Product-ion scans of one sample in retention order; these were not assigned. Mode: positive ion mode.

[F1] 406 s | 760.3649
strong (>30%): 140.068
medium (5-30%): 74.097 140.105 184.074
weak (<5%): 86.097

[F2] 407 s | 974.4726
strong (>30%): 184.073
medium (5-30%): 86.097 125.000 185.077 974.482
weak (<5%): 91.934

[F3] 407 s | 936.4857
strong (>30%): 184.074
medium (5-30%): 86.097 125.000 185.077 936.490

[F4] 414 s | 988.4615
strong (>30%): 184.073
medium (5-30%): 86.097 91.929 125.000 988.454

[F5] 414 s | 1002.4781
strong (>30%): 184.074 1002.475
medium (5-30%): 86.097 125.000 198.089

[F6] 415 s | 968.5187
strong (>30%): 184.073
medium (5-30%): 86.097 125.000 932.526 968.508
weak (<5%): 91.932 185.077

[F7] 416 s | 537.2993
strong (>30%): 59.061 537.299
medium (5-30%): 501.322
weak (<5%): 91.932 502.327

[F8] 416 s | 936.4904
strong (>30%): 184.073
medium (5-30%): 86.097 125.000 185.077 936.491
weak (<5%): 91.928

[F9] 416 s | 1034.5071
strong (>30%): 184.074
medium (5-30%): 86.097 91.930 125.000 185.077 1034.506

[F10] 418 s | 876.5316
strong (>30%): 184.073
medium (5-30%): 86.097 125.000 876.526

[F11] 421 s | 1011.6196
strong (>30%): 184.074 219.174 1011.618
medium (5-30%): 86.097 91.929
weak (<5%): 203.143 220.178 425.515 733.422 849.917

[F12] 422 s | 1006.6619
strong (>30%): 107.050 163.112 184.073 219.175 321.133
medium (5-30%): 86.097 149.059 377.195 765.385 821.440

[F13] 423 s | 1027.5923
strong (>30%): 184.073 1027.596
medium (5-30%): 86.097 91.927 91.933 125.000

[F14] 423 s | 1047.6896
strong (>30%): 184.074
medium (5-30%): 86.097 91.933 125.000
weak (<5%): 185.076

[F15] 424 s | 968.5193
strong (>30%): 184.073
medium (5-30%): 86.097 91.931 125.000 185.077 968.516

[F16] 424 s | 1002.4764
strong (>30%): 86.097 184.073 1002.472
medium (5-30%): 91.931 125.000 139.015 185.077 198.089

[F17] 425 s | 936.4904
strong (>30%): 184.074
medium (5-30%): 86.097 125.000 185.077 936.490

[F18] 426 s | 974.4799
strong (>30%): 184.073
medium (5-30%): 86.097 91.934 125.000 185.077 974.473
weak (<5%): 91.927

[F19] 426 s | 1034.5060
strong (>30%): 184.073
medium (5-30%): 86.097 125.000 1034.508

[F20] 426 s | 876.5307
strong (>30%): 184.073
medium (5-30%): 86.097 91.930 125.000 876.523
weak (<5%): 185.077

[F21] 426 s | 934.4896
strong (>30%): 184.074
medium (5-30%): 86.097 125.000 934.489
weak (<5%): 91.929 898.516

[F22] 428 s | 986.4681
strong (>30%): 184.074
medium (5-30%): 86.097 91.929 125.000

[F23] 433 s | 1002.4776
strong (>30%): 86.097 184.074 1002.477
medium (5-30%): 91.928 91.934 125.000 185.077 198.089

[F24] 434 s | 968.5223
strong (>30%): 184.074
medium (5-30%): 86.097 125.000 968.520

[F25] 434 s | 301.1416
strong (>30%): 301.142
medium (5-30%): 106.066
weak (<5%): 59.061 89.060 91.931 98.976 102.092 116.986 171.833 296.262

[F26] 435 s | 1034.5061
strong (>30%): 184.074
medium (5-30%): 86.097 91.931 125.000 185.077 1034.505

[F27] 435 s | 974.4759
strong (>30%): 184.074
medium (5-30%): 86.097 125.000 185.077 974.485

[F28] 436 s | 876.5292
strong (>30%): 184.074
medium (5-30%): 86.097 91.932 125.000 876.528

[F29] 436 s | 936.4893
strong (>30%): 184.074
medium (5-30%): 86.097 91.930 125.000 185.077 936.484

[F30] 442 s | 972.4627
strong (>30%): 184.073
medium (5-30%): 86.097 125.000 185.077 972.471
weak (<5%): 91.933

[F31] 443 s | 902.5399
strong (>30%): 184.073
medium (5-30%): 86.097 91.930 125.000
weak (<5%): 185.077

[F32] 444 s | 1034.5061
strong (>30%): 184.074
medium (5-30%): 86.097 125.000 185.077 1034.505

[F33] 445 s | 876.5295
strong (>30%): 184.073
medium (5-30%): 86.097 125.000 876.528

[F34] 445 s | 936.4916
strong (>30%): 184.074
medium (5-30%): 86.097 125.000 936.490
weak (<5%): 185.077

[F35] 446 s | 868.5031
strong (>30%): 184.074
medium (5-30%): 86.097 91.932 125.000 868.494

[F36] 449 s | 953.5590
strong (>30%): 184.074 953.550
medium (5-30%): 86.097 91.927 91.934 125.000

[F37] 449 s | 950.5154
strong (>30%): 184.074
medium (5-30%): 86.097 91.930 125.000 198.089 950.503

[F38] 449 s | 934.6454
strong (>30%): 107.050 163.112 184.074 219.174 259.169 415.176 527.302
medium (5-30%): 86.097 471.239 693.362

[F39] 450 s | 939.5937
strong (>30%): 184.074 939.598
medium (5-30%): 86.097 91.932 125.000 219.174 661.411

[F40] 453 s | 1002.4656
strong (>30%): 84.912 184.073
medium (5-30%): 86.097 86.909 91.931 125.000 185.077 198.089
weak (<5%): 71.074

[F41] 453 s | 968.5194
strong (>30%): 184.073
medium (5-30%): 86.097 91.931 125.000 259.169 968.525
weak (<5%): 185.077

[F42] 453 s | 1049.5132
strong (>30%): 132.905 184.074
medium (5-30%): 86.097 125.000 1049.514

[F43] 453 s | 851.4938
strong (>30%): 59.061 91.932
medium (5-30%): 184.073
weak (<5%): 86.097 198.868 285.827

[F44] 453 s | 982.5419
strong (>30%): 184.074
medium (5-30%): 86.097 125.000 185.078 259.169 982.543
weak (<5%): 946.549

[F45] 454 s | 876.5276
strong (>30%): 184.073
medium (5-30%): 86.097 125.000 876.528

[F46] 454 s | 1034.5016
strong (>30%): 184.074
medium (5-30%): 86.097 125.000 1034.505
weak (<5%): 185.077

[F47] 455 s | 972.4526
strong (>30%): 184.074
medium (5-30%): 86.097 91.930 125.000 185.077 972.462
weak (<5%): 937.578

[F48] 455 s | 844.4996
strong (>30%): 184.074
medium (5-30%): 86.097 91.932 125.000 844.496
weak (<5%): 59.061

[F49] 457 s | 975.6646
strong (>30%): 184.074 975.662
medium (5-30%): 86.097 91.931 125.000 132.164 416.342 559.213 562.978 737.909

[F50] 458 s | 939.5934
strong (>30%): 939.596
medium (5-30%): 184.074 219.174
weak (<5%): 86.097 91.933 125.000 163.113 220.179 631.403 661.405

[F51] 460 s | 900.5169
strong (>30%): 184.073
medium (5-30%): 86.097 91.929 125.000 900.512
weak (<5%): 643.481

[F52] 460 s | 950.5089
strong (>30%): 184.073
medium (5-30%): 86.097 91.929 125.000 198.089 950.510

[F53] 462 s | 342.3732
strong (>30%): 301.141 342.373
medium (5-30%): 58.066 302.145

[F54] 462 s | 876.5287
strong (>30%): 184.073
medium (5-30%): 86.097 125.000 876.527

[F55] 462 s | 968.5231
strong (>30%): 184.073
medium (5-30%): 86.097 91.931 125.000 968.521

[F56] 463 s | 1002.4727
strong (>30%): 86.097 184.074 1002.476
medium (5-30%): 84.912 91.934 125.000
weak (<5%): 86.909 91.928 198.089

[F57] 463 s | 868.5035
strong (>30%): 184.074
medium (5-30%): 86.097 91.933 125.000 868.502

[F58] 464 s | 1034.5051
strong (>30%): 184.074
medium (5-30%): 86.097 125.000 185.077 1034.504

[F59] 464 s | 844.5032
strong (>30%): 184.073
medium (5-30%): 86.097 91.934 125.000 844.495

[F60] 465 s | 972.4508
strong (>30%): 184.073
medium (5-30%): 86.097 125.000 185.077 972.451

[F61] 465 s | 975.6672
strong (>30%): 184.074
medium (5-30%): 86.097 91.933 125.000
weak (<5%): 185.077

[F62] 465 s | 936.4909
strong (>30%): 184.073
medium (5-30%): 86.097 91.934 125.000 185.077 936.489
weak (<5%): 91.928 163.112

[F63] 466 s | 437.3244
strong (>30%): 102.128 437.324
medium (5-30%): 91.932

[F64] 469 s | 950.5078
strong (>30%): 184.073
medium (5-30%): 86.097 91.930 125.000 185.077 950.506

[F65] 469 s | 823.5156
strong (>30%): 59.061
medium (5-30%): 91.929 184.074 823.510

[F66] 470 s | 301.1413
strong (>30%): 301.142
medium (5-30%): 106.066
weak (<5%): 57.071 59.061 89.060 91.930 102.092 109.101 110.897 229.739

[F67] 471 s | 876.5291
strong (>30%): 184.073
medium (5-30%): 86.097 125.000 876.528

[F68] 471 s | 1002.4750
strong (>30%): 184.073
medium (5-30%): 86.097 91.929 125.000 1002.475
weak (<5%): 104.107 185.077

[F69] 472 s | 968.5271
strong (>30%): 184.074
medium (5-30%): 86.097 125.000 968.526
weak (<5%): 91.930 185.077

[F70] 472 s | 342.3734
strong (>30%): 301.141 342.373
medium (5-30%): 58.066 91.930 302.145

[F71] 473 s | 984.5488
strong (>30%): 184.074
medium (5-30%): 86.097 125.000 185.077 984.549
weak (<5%): 91.932

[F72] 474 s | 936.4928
strong (>30%): 184.074
medium (5-30%): 86.097 91.930 125.000 185.078 936.484

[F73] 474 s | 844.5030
strong (>30%): 184.073
medium (5-30%): 86.097 91.927 91.934 125.000 844.504

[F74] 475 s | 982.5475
strong (>30%): 184.073
medium (5-30%): 86.097 91.929 125.000 982.555

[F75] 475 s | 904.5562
strong (>30%): 184.073
medium (5-30%): 86.097 125.000 904.565

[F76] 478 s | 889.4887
strong (>30%): 184.073
medium (5-30%): 86.097 91.932 125.001 889.487
weak (<5%): 699.002 750.644

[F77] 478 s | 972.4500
strong (>30%): 184.074
medium (5-30%): 86.097 125.000 185.078 972.458

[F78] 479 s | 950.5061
strong (>30%): 184.074
medium (5-30%): 86.097 125.000 185.078 950.504
weak (<5%): 198.089

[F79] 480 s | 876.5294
strong (>30%): 184.073
medium (5-30%): 86.097 125.000 876.527

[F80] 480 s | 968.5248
strong (>30%): 184.073
medium (5-30%): 86.097 91.929 125.000
weak (<5%): 185.077

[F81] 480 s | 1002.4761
strong (>30%): 184.073
medium (5-30%): 86.097 91.930 125.000 1002.476
weak (<5%): 185.077 198.090

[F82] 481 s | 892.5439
strong (>30%): 184.074
medium (5-30%): 86.097 125.000 185.076 198.089 892.534

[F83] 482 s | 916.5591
strong (>30%): 184.074
medium (5-30%): 86.097 91.933 125.000 848.552 880.578

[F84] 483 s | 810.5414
strong (>30%): 184.074
medium (5-30%): 86.097 125.000 810.540

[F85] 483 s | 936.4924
strong (>30%): 184.074
medium (5-30%): 86.097 91.933 125.000 900.504 936.498

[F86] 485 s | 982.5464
strong (>30%): 184.074
medium (5-30%): 86.097 125.000 982.547
weak (<5%): 185.077

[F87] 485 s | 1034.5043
strong (>30%): 184.073
medium (5-30%): 86.097 125.000 185.077 1034.504

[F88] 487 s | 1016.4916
strong (>30%): 184.074
medium (5-30%): 86.097 91.930 125.000 1016.494

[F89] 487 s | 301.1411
strong (>30%): 301.141
medium (5-30%): 106.066
weak (<5%): 91.931 93.058 102.092 116.986 158.012 159.010 222.202 284.711

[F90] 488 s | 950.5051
strong (>30%): 184.073
medium (5-30%): 86.097 125.000 185.077 950.506
weak (<5%): 91.929

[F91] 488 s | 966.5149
strong (>30%): 184.073
medium (5-30%): 86.097 91.932 125.000 966.503

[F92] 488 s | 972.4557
strong (>30%): 184.073
medium (5-30%): 86.097 124.999 185.077 972.458

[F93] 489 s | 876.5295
strong (>30%): 184.073
medium (5-30%): 86.097 91.931 125.000 876.521
weak (<5%): 185.077

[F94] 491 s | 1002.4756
strong (>30%): 184.074
medium (5-30%): 86.097 125.000 185.077 1002.481
weak (<5%): 91.930

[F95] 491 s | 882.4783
strong (>30%): 184.073
medium (5-30%): 86.097 125.000 882.477
weak (<5%): 185.077

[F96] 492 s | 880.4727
strong (>30%): 184.073
medium (5-30%): 86.097 91.930 125.000 880.485
weak (<5%): 185.077

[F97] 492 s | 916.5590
strong (>30%): 184.073
medium (5-30%): 86.097 91.928 125.000 848.548
weak (<5%): 91.934

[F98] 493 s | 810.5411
strong (>30%): 184.073
medium (5-30%): 86.097 125.000 810.534
weak (<5%): 91.933

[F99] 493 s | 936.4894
strong (>30%): 184.073
medium (5-30%): 86.097 91.929 125.000 936.493

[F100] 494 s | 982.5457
strong (>30%): 184.073
medium (5-30%): 86.097 125.000 982.552

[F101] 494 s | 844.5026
strong (>30%): 184.073
medium (5-30%): 86.097 125.000 844.513

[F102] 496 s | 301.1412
strong (>30%): 301.142
weak (<5%): 50.951 89.060 91.932 102.092 106.066 116.986 117.022

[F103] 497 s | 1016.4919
strong (>30%): 184.073 1016.489
medium (5-30%): 86.097 91.932 125.000 198.089

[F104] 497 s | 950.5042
strong (>30%): 184.073
medium (5-30%): 86.097 125.000 185.077 198.089 950.502
weak (<5%): 71.074

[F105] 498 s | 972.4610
strong (>30%): 184.074
medium (5-30%): 86.097 125.000 972.456
weak (<5%): 185.077

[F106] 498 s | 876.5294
strong (>30%): 184.073
medium (5-30%): 86.097 91.931 125.000 876.526

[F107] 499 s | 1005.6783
strong (>30%): 86.097 184.073
medium (5-30%): 125.000 713.529

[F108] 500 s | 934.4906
strong (>30%): 184.073
medium (5-30%): 86.097 91.928 125.000 934.488

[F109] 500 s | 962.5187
strong (>30%): 184.073
medium (5-30%): 86.097 91.927 91.933 125.000 962.522

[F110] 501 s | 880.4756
strong (>30%): 184.073
medium (5-30%): 86.097 91.929 125.000 880.480

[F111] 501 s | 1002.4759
strong (>30%): 184.073
medium (5-30%): 86.097 91.930 125.000 185.077 711.518 1002.479
weak (<5%): 71.074 966.526

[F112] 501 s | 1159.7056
strong (>30%): 1159.705
medium (5-30%): 86.097 91.929 184.074 219.174 881.518
weak (<5%): 128.850 128.859 575.340 647.356

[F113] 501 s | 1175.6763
strong (>30%): 1175.681
medium (5-30%): 86.097 91.930 184.074
weak (<5%): 122.095 125.001 208.184 855.996 1003.329

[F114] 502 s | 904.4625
strong (>30%): 184.074
medium (5-30%): 86.097 91.929 125.000 146.982 611.465 612.466

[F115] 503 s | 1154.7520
strong (>30%): 259.169
medium (5-30%): 184.073 203.107 219.174 260.172
weak (<5%): 91.932 163.112 188.083

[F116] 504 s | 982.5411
strong (>30%): 184.073
medium (5-30%): 86.097 125.000 982.549
weak (<5%): 185.077

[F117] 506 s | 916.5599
strong (>30%): 184.074
medium (5-30%): 86.097 125.000 916.565
weak (<5%): 185.078 848.555 880.594

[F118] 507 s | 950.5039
strong (>30%): 184.073
medium (5-30%): 86.097 125.000 185.077 914.536 950.503
weak (<5%): 198.089

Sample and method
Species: Homo sapiens
Instrument: Q-Exactive
Preparation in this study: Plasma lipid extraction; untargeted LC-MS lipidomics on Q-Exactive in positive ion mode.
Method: positive mode LC-MS, Q-Exactive
Clinical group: normal control
Material: plasma
Dataset: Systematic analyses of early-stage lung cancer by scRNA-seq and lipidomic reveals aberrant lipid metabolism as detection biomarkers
